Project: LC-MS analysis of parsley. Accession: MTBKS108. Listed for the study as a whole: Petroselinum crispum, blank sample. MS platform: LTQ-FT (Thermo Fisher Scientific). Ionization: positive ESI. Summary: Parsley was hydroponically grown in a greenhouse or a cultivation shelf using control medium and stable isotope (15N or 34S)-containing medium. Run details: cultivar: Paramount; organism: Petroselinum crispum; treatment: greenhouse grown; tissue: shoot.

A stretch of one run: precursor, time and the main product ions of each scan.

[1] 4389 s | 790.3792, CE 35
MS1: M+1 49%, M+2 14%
221.006:34 222.856:21 230.188:22 232.103:21 261.848:21 312.165:21 408.461:22 413.705:32 413.920:20 442.002:74 484.028:22 502.279:37 502.357:26 502.450:23 521.140:21 526.245:32 651.008:22 651.116:21 658.292:23 690.626:74 724.358:22 736.663:100

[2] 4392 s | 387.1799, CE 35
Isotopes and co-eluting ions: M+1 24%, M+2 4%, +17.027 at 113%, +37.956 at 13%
126.927:46 134.121:41 140.127:38 148.859:44 161.999:47 168.027:35 171.138:38 171.166:64 222.765:38 278.967:37 282.105:100 288.209:81 315.711:83 315.854:46 327.874:54 327.913:54 328.037:40 338.414:37

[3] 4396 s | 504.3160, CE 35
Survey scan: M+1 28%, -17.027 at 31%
143.050:47 146.964:38 146.967:45 167.869:75 182.838:41 182.851:38 182.860:32 220.984:35 220.991:46 221.014:64 226.191:50 272.090:55 313.284:31 315.715:74 315.732:50 398.822:71 417.118:34 425.008:92 442.004:100 442.109:38 442.256:34 450.268:59

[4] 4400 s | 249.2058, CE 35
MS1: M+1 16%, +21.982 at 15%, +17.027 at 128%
57.923:65 66.074:47 66.075:58 76.964:50 90.896:48 90.902:51 90.904:79 94.132:58 100.104:53 112.119:44 137.853:72 137.858:55 139.004:52 143.943:100 208.016:54 208.026:54 210.141:63 210.165:72 219.079:73 219.101:66 226.934:50 244.780:46

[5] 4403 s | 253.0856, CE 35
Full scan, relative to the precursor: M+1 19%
151.039:7 253.086:100

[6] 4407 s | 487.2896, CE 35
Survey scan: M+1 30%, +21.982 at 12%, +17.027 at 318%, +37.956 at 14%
164.799:18 165.023:17 165.045:21 166.205:24 218.222:28 293.880:45 334.783:23 334.860:42 351.058:23 351.124:100 367.652:24 412.873:25 412.976:24 415.015:24 415.071:27 424.947:20 425.020:60 442.017:88 476.112:23

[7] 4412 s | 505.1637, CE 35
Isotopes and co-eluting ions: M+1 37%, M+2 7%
132.901:24 137.111:20 137.120:30 173.918:27 179.116:24 179.134:23 188.062:19 192.241:23 192.244:22 205.025:27 209.938:20 286.315:25 301.071:100 350.782:23 364.925:21 413.287:22 434.118:21 442.004:93

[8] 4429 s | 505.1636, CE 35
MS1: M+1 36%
144.114:57 159.848:92 163.794:42 172.064:46 189.218:41 189.239:39 204.760:38 204.776:47 205.061:58 205.102:43 209.059:44 211.259:47 296.750:46 296.766:57 303.002:40 334.864:97 374.445:42 472.396:38 472.718:38 472.763:58 492.663:83 502.301:100

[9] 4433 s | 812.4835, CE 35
258.212:22 271.291:22 276.260:20 276.278:22 285.744:23 310.858:23 315.728:54 334.862:61 368.904:21 442.015:84 480.304:22 500.664:40 500.877:21 504.013:27 526.058:30 542.235:29 615.091:25 619.481:25 690.650:50 736.683:100 747.938:30 748.795:22

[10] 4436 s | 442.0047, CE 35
128.827:32 128.835:35 128.838:26 135.821:25 136.002:31 151.832:29 187.774:38 239.937:42 251.730:40 267.179:29 268.125:46 268.158:27 288.325:47 298.704:34 315.738:89 334.872:100 401.120:30 401.346:29 429.937:39 430.093:29 430.133:33 430.243:38

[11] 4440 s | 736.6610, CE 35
225.929:50 230.221:68 237.210:46 240.032:44 255.105:50 276.274:100 293.268:47 305.869:47 326.032:55 334.873:82 354.340:49 376.737:57 393.119:48 393.156:55 446.153:47 454.795:44 498.292:45 526.109:45 554.365:51 561.431:49 561.854:45 618.573:76

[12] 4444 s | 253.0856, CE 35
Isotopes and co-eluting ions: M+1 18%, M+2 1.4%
151.039:8 253.086:100

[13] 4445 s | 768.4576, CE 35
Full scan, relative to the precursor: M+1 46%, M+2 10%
235.100:51 259.144:31 263.113:65 288.334:29 305.957:27 311.261:30 315.748:27 334.885:44 386.417:26 425.961:27 442.041:87 457.070:27 462.796:45 522.950:32 586.819:34 627.131:30 650.090:27 690.681:45 695.114:34 695.459:30 695.533:28 736.727:100

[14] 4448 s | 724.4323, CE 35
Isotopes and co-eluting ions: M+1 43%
189.878:11 194.117:12 219.087:35 232.951:12 235.100:68 251.113:100 263.113:81 279.127:47 295.139:33 318.301:14 351.167:22 367.176:29 385.882:12 411.128:14 411.207:39 425.990:16 437.187:13 455.236:24 480.276:11 573.426:13 689.387:22 690.668:56

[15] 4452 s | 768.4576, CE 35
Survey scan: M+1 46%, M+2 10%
247.823:20 281.808:23 283.826:25 299.704:29 358.250:19 442.028:42 442.544:20 442.725:22 476.776:23 505.984:23 506.301:29 537.020:21 552.464:23 635.090:28 649.024:22 649.272:23 682.706:27 683.692:21 683.881:25 690.667:75 707.779:24 736.702:100

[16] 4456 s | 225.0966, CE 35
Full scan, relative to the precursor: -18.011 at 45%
56.958:25 65.886:23 69.956:27 74.912:24 86.040:28 86.044:35 88.969:44 96.876:25 96.886:29 127.127:24 141.933:30 159.820:29 170.170:32 183.962:100 188.112:28 189.151:27 189.163:26 207.064:57 207.101:51 212.069:23 212.143:29 219.796:28

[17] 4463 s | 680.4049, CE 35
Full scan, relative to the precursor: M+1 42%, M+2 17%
207.087:34 219.087:39 235.100:95 237.870:25 251.113:100 258.247:15 263.114:52 295.140:28 301.069:34 303.093:17 315.723:32 357.880:24 366.814:15 367.180:40 370.992:17 378.042:19 442.012:40 595.533:25 605.610:14 617.527:15 645.373:56 649.699:17

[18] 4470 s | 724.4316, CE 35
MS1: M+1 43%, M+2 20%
251.113:68 256.054:26 293.088:34 306.956:70 334.785:31 334.861:90 442.011:100 465.792:32 471.791:41 503.088:32 503.400:39 559.977:34 560.120:32 594.467:26 594.695:29 613.550:28 623.011:28 623.378:42 666.617:29 666.764:51 668.266:27 690.629:93

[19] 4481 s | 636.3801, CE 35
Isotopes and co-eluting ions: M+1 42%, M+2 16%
215.065:10 219.088:28 235.099:26 251.114:34 276.261:21 323.152:44 367.179:51 409.433:9 410.400:20 434.315:11 434.357:17 442.015:35 480.520:9 480.577:12 525.982:13 526.363:12 600.968:9 601.345:100

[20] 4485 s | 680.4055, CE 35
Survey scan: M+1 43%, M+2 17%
202.929:13 207.086:33 235.100:77 235.135:13 251.114:100 251.153:28 251.171:14 263.114:69 295.140:33 301.071:79 316.358:17 329.361:21 334.871:47 367.178:41 508.988:22 525.702:19 527.517:16 549.122:84 554.369:18 556.986:13 557.096:15 599.714:18

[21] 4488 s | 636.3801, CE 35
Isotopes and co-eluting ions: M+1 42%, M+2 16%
191.074:37 207.087:41 219.087:45 235.100:68 251.113:100 263.113:62 279.126:29 295.140:26 307.140:18 323.153:50 339.166:15 351.166:17 367.179:52 368.181:8 395.192:14 411.205:11 411.260:15 413.203:12 529.304:10 601.345:32 602.348:14 603.348:10

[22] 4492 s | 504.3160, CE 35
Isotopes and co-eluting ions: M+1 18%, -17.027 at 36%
152.805:46 152.817:68 186.154:86 201.232:40 208.011:57 208.058:77 231.189:63 231.222:47 232.924:44 232.947:60 233.908:50 243.734:55 245.084:50 260.732:40 263.112:65 304.731:50 315.729:100 385.717:42 439.853:52 475.554:41 485.329:50 485.484:53

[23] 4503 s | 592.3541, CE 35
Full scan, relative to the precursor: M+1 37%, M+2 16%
190.798:46 206.030:40 214.870:57 262.786:38 262.840:36 262.856:33 315.712:100 334.846:94 383.672:35 409.097:48 409.133:52 483.172:34 483.295:39 508.561:37 552.564:43

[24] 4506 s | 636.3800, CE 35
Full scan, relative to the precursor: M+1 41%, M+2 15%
165.834:31 184.131:36 232.196:43 323.119:30 323.152:35 323.292:35 374.281:26 417.660:36 417.753:27 438.705:27 480.427:33 502.267:100 526.060:31 597.717:29 613.699:27

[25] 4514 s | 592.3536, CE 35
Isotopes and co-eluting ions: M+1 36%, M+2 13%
191.074:51 191.128:11 207.087:45 219.087:45 235.100:100 251.113:97 263.113:61 279.126:38 295.140:58 307.140:24 323.153:96 324.156:16 339.166:13 351.166:33 367.179:43 367.233:17 395.193:21 413.203:16 485.279:18 557.319:69 558.321:29 559.323:13

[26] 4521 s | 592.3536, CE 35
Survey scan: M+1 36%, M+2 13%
154.824:28 155.812:26 155.842:26 213.987:26 247.980:36 293.798:33 300.916:43 331.781:27 414.490:44 442.018:60 450.135:26 496.685:30 496.826:28 526.264:38 526.349:31 530.409:26 530.816:34 551.071:35 559.139:29 559.316:100 576.043:28 581.566:47

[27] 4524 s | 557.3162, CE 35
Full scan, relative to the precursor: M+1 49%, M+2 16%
245.852:28 270.975:24 299.363:30 313.877:27 319.311:28 334.861:57 425.011:56 428.097:25 428.223:26 428.383:38 442.010:100 448.917:24 449.011:24 479.993:33 480.169:30 480.218:23 480.795:27 502.216:27 502.272:46 502.343:24 526.105:40 526.228:57

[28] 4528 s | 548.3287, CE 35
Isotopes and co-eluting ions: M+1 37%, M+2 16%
144.016:31 163.839:38 164.083:33 164.122:32 177.003:40 188.027:39 256.196:40 290.703:32 290.795:55 301.883:31 315.724:100 323.151:76 323.186:32 380.939:33 390.119:32 391.656:36 391.841:49 415.979:56 425.013:82 460.422:67 470.474:38 498.458:30

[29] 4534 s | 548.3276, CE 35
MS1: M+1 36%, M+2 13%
191.074:22 207.087:23 219.087:22 235.100:40 251.113:100 263.113:40 279.126:28 295.140:47 296.141:7 307.140:20 323.153:55 323.207:13 324.155:10 339.166:12 351.166:32 352.168:7 395.193:13 441.253:10 471.246:7 513.293:45 514.295:20 515.292:7

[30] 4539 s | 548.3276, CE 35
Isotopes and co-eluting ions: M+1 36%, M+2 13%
161.035:25 179.055:29 209.086:50 218.117:41 231.764:19 249.740:18 253.110:67 315.728:55 334.863:58 368.751:23 378.120:19 378.193:24 378.300:23 436.288:19 441.468:19 442.016:78 461.046:36 462.817:25 484.269:20 495.883:25 500.193:24 515.295:100

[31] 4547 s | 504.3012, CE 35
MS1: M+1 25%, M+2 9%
182.083:21 184.155:12 195.837:13 251.113:42 295.138:20 323.256:18 330.869:11 331.031:11 339.163:29 365.298:12 386.364:11 392.018:25 392.820:14 393.020:12 442.012:22 469.264:100 469.391:13 480.422:23 480.512:12 484.223:21 485.458:12 485.515:11

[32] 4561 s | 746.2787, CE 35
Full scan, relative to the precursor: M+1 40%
256.916:18 299.782:18 315.723:27 334.824:17 334.844:19 349.667:18 379.780:21 380.918:20 380.996:18 381.849:21 384.256:22 392.270:20 398.772:20 502.221:17 502.274:42 511.722:22 544.086:19 552.204:18 613.769:23 625.965:23 690.647:23 736.653:100

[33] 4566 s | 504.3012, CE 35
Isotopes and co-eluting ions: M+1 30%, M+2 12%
191.128:3 207.087:12 219.087:3 251.113:38 263.113:7 279.126:7 279.181:5 295.140:27 296.143:2 301.071:3 307.140:7 339.166:24 351.166:20 352.169:2 369.177:1 379.215:2 395.192:7 397.226:11 427.219:14 442.019:2 469.266:100 470.269:12

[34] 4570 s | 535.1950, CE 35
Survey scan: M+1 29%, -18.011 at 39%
179.781:29 185.932:61 270.746:34 396.830:27 406.271:27 409.267:82 442.003:100 442.088:25 451.181:41 451.405:34 502.051:37 502.276:71

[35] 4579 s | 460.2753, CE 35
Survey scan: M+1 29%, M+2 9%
150.990:4 153.032:3 206.776:4 207.087:8 251.054:3 251.114:8 268.932:6 295.138:19 315.723:9 334.860:7 351.165:10 353.198:12 379.932:3 380.029:3 380.850:3 380.978:4 383.191:21 395.141:6 395.241:3 425.238:100 438.835:4 442.009:12

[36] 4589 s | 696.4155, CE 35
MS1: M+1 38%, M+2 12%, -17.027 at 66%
197.125:24 197.156:28 228.150:58 263.062:28 373.390:31 380.983:28 412.115:25 412.164:27 412.209:28 433.476:45 474.556:28 480.442:47 526.321:29 581.394:34 590.263:29 590.388:26 592.273:30 632.813:30 650.484:26 650.649:31 650.880:42 690.649:100

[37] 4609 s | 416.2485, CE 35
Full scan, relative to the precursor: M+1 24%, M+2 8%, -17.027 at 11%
113.964:39 113.968:38 113.987:38 139.966:49 179.005:42 190.090:37 190.134:41 193.975:43 206.946:35 232.945:34 235.736:58 237.761:49 237.773:35 237.776:35 271.074:69 273.254:34 274.787:39 334.852:100 341.329:34 357.422:37 385.333:38 385.467:38

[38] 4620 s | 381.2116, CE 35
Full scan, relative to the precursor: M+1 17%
96.112:32 98.106:37 104.972:52 120.010:31 120.015:30 141.970:44 149.009:50 149.039:33 171.009:28 215.030:31 215.095:44 248.968:48 256.269:26 282.941:50 325.267:47 333.780:25 334.826:25 334.864:100 334.894:37 335.212:26 363.233:92 375.735:34

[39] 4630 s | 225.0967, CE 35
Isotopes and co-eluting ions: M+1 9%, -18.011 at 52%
50.961:47 54.964:51 68.891:38 68.893:38 70.979:38 85.900:36 90.880:37 90.890:56 92.097:75 121.153:43 121.164:40 159.893:37 176.165:44 183.873:69 183.961:100 184.151:48 199.198:39 207.066:82 216.945:73 218.125:40 218.142:43 222.229:58

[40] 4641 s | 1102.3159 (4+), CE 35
334.857:42 356.460:44 441.978:27 442.014:48 502.287:42 554.656:19 690.626:99 736.664:100 767.721:22 789.286:51 850.018:53 919.209:19 920.186:28 1068.156:19 1068.808:29 1570.077:28 1841.570:57 1978.523:19 1981.454:27 1985.271:28 1987.958:55 1992.065:37

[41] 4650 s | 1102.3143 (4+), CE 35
307.090:33 381.081:19 408.898:18 437.044:19 437.138:28 442.000:56 460.360:22 502.271:53 736.648:100 920.815:47 993.522:18 995.895:40 1406.991:20 1407.488:21 1408.271:24 1578.506:42 1642.322:35 1985.082:22 1985.996:23 1986.691:21 1988.097:88 1991.657:43

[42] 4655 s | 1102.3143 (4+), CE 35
385.658:39 387.725:26 387.827:34 409.283:44 443.906:26 471.611:32 480.468:31 502.286:54 526.220:39 615.335:26 656.587:28 736.650:100 850.020:55 910.983:33 1322.521:46 1440.551:40 1690.066:27 1692.979:31 1708.105:30 1841.714:27 1935.752:28 1988.171:68

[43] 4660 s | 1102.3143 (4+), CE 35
329.706:46 334.852:57 390.418:29 441.999:67 460.420:39 460.510:36 474.201:35 480.459:38 521.549:29 559.771:32 690.624:100 736.665:94 850.001:41 875.946:31 972.391:31 1231.514:33 1232.938:31 1250.407:37 1329.805:30 1738.013:33 1769.231:37 1771.552:32

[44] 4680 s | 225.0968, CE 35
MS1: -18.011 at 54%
70.990:67 82.892:44 88.879:37 88.881:56 90.967:69 91.996:39 94.894:36 108.093:37 111.998:72 132.069:39 147.124:40 148.869:36 163.843:43 171.214:54 177.066:40 207.088:35 207.100:69 207.138:100 210.115:43 210.171:49 217.895:37 217.945:36

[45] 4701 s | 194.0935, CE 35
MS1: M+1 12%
52.897:25 52.925:16 83.003:18 83.006:15 83.008:16 85.042:21 88.010:20 88.017:15 97.118:14 97.121:17 102.074:14 102.078:16 106.958:14 106.971:14 148.047:49 153.067:13 153.078:17 163.072:34 164.064:14 164.078:93 166.058:46 180.073:100

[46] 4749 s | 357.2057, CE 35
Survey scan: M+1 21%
90.007:26 96.900:34 108.937:36 108.987:24 122.880:29 138.894:31 179.168:43 179.184:24 184.143:31 190.095:27 190.126:26 249.838:42 266.306:25 266.330:26 291.866:26 291.899:28 291.946:36 291.982:26 334.847:100 334.884:26

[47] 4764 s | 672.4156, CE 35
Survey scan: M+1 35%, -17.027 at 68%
222.209:30 247.824:29 301.146:31 386.835:37 386.952:36 387.142:31 387.209:25 419.095:63 421.992:25 442.005:100 465.944:33 513.405:29 552.365:35 552.479:40 576.625:41 576.838:25 581.553:97 597.534:26 650.052:42

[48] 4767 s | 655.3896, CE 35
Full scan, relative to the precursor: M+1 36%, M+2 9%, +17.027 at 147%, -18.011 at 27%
206.786:22 206.803:23 215.020:31 221.866:24 221.921:24 315.721:36 425.007:37 425.063:24 426.203:26 441.460:28 442.009:44 442.424:31 443.938:23 444.400:32 474.249:32 474.478:26 474.568:40 502.283:100 514.802:26 514.860:24 602.309:32 613.767:29

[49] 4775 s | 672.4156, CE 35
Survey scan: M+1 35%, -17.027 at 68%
230.215:40 289.272:23 289.316:24 290.001:25 315.723:74 334.758:26 334.856:76 334.880:38 356.356:28 360.097:29 475.206:23 502.284:100 547.131:25 552.377:29 613.640:30 613.742:30

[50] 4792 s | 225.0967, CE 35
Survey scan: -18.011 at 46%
60.003:8 84.871:7 84.873:7 95.855:7 109.921:7 115.014:7 128.077:7 151.964:7 151.976:8 157.102:11 169.101:32 182.963:9 183.117:100 183.962:19 197.133:14 201.944:10 207.065:13 207.101:16 207.138:12 207.150:7 209.030:13 210.140:24

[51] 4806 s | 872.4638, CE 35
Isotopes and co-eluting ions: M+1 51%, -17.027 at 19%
273.125:46 328.888:34 334.873:98 334.921:28 427.000:33 442.028:97 480.055:30 504.816:43 505.075:43 513.538:58 526.055:43 552.424:37 552.633:45 596.927:36 657.292:27 657.369:66 675.085:28 690.080:33 690.659:95 840.278:33 841.166:58 850.042:100

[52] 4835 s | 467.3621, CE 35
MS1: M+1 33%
134.922:16 134.935:21 136.056:31 153.940:13 153.946:21 153.978:20 200.939:13 212.811:12 212.847:17 231.046:27 234.186:100 252.766:15 275.279:14 334.854:16 363.977:19 412.762:14 412.844:21 425.048:17 433.322:29 442.003:60 442.056:16 464.270:15

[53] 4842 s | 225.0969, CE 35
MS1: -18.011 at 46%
55.042:13 58.938:14 58.940:13 58.943:18 58.945:16 63.053:16 70.046:17 81.100:18 93.935:13 97.121:19 101.077:14 103.067:14 105.933:16 154.138:14 177.056:19 183.117:62 183.962:100 186.934:15 186.953:16 207.065:40 207.102:53 207.138:37

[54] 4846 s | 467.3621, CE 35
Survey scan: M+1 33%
122.152:23 151.165:25 172.032:19 172.046:19 172.076:20 190.827:27 190.846:20 190.852:18 196.984:30 197.003:32 204.117:23 223.788:21 252.316:19 263.107:22 263.128:27 315.727:61 345.861:18 381.049:58 435.794:22 442.014:100 442.145:23 460.433:41

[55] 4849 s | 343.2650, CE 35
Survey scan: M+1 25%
100.072:3 100.091:3 141.849:2 141.858:3 200.081:3 200.102:2 202.216:3 202.226:3 220.056:3 255.863:3 255.962:2 255.975:2 282.927:2 282.995:3 315.719:5 324.243:48 324.276:2 324.325:3 325.099:2 325.256:100 325.365:2 334.852:6

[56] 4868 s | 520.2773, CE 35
184.073:100 233.283:3 271.061:8 272.065:5 321.172:9 321.221:3 334.849:4 334.867:6 334.897:3 404.256:5 425.016:6 425.070:6 426.014:5 432.789:4 442.015:11 450.671:3 464.228:3 464.290:4 464.318:3 502.160:4 502.286:4 502.333:19

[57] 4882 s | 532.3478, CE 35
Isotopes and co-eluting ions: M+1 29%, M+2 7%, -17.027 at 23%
220.194:42 220.208:26 247.178:32 286.895:48 302.202:29 302.265:26 302.318:31 315.732:68 334.868:100 338.957:26 350.979:35 526.513:30

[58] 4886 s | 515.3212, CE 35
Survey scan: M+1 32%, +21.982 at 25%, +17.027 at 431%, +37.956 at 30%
141.933:64 173.914:54 232.016:75 273.803:58 275.711:58 348.299:66 378.751:71 378.781:71 378.995:58 379.028:89 381.066:100 381.096:64 381.160:54 381.188:54 382.134:65 433.503:58 448.790:74 466.108:62 479.748:58 480.323:66 503.375:76 503.497:68

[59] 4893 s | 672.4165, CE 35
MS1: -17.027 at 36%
175.793:53 201.958:41 213.006:38 259.276:34 263.949:58 388.289:31 403.107:65 466.922:39 475.699:36 475.742:51 480.804:38 480.857:42 486.664:43 526.198:100 532.844:37 552.633:35 552.804:51 581.625:79 585.026:75 591.304:32 614.040:35 655.791:33

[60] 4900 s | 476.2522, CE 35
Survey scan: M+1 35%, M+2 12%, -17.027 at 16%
135.884:60 148.089:43 179.219:69 180.882:44 195.087:45 214.871:45 216.901:50 276.264:100 349.342:100 358.924:59 358.983:48 373.139:74 373.389:61 462.423:55 462.509:73

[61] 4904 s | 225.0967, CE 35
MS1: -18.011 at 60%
68.923:19 69.030:24 69.907:21 80.933:22 91.958:23 102.108:28 119.154:18 119.158:20 130.073:24 156.921:22 161.855:17 183.117:65 183.962:100 183.982:20 199.149:31 199.819:33 207.065:36 207.102:54 207.113:20 207.137:59 209.081:70 221.015:26

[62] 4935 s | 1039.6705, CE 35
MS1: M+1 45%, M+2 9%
310.353:34 331.077:40 334.853:100 441.889:42 502.275:74 526.009:39 529.992:40 550.280:35 559.842:34 560.206:47 726.587:41 732.401:68 736.325:39 789.273:76 789.481:50 817.228:59 817.370:37 849.999:100 920.828:100 931.933:47 1005.447:38 1005.928:42

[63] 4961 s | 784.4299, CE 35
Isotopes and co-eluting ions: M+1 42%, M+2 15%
604.369:11 622.378:100
